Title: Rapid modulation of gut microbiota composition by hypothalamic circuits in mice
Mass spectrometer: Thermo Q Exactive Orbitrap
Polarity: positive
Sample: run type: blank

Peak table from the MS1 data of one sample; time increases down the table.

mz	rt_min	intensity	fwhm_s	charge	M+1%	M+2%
79.9897	0.10	2.6e5	12	-	-	-
185.9464	0.10	2.3e4	25	-	-	-
84.0573	0.16	3.9e5	16	-	-	-
83.0805	0.16	1.5e5	39	-	-	-
83.0559	0.16	5.7e4	39	-	-	-
67.0418	0.27	2.7e5	25	-	-	-
121.9743	0.27	6.9e4	43	-	-	-
241.0015	0.27	5.0e4	46	-	-	-
215.9793	0.27	4.5e4	43	-	-	-
110.0713	0.27	2.5e4	49	-	-	-
211.9518	0.27	2.4e4	20	-	-	-
215.1253	0.27	2.2e4	30	-	-	-
206.1902	0.27	1.6e4	23	-	-	-
79.9898	0.32	3.2e5	43	-	-	-
148.9933	0.32	2.7e5	46	-	-	-
103.9550	0.32	2.0e5	16	-	-	-
95.0577	0.32	5.8e4	76	-	-	-
96.0573	0.32	5.2e4	29	-	-	-
227.9559	0.32	5.0e4	45	-	-	-
170.0925	0.32	1.1e4	16	-	-	-
99.0634	0.38	2.0e4	46	-	-	-
84.0442	0.43	6.8e4	23	-	-	-
421.0249	0.48	2.2e4	39	-	-	-
478.3116	0.48	1.6e4	26	-	-	-
226.0743	0.48	1.6e4	48	-	-	-
127.9622	0.48	1.6e4	26	-	-	-
90.9766	0.48	1.4e4	19	-	-	-
81.0508	0.54	1.6e4	43	-	-	-
181.0144	0.54	1.5e4	29	-	-	-
533.3249	0.65	2.1e4	45	-	-	-
103.0502	0.65	1.4e4	36	-	-	-
162.1123	0.65	1.1e4	26	-	-	-
284.1701	0.65	9.5e3	23	-	-	-
393.2086	0.70	1.2e4	16	-	-	-
112.0869	0.76	4.6e4	49	-	-	-
136.0869	0.76	3.1e4	16	-	-	-
137.0821	0.76	3.1e4	46	-	-	-
156.0767	0.76	2.6e4	43	-	-	-
163.0977	0.76	1.9e4	23	-	-	-
82.0526	0.81	7.6e4	40	-	-	-
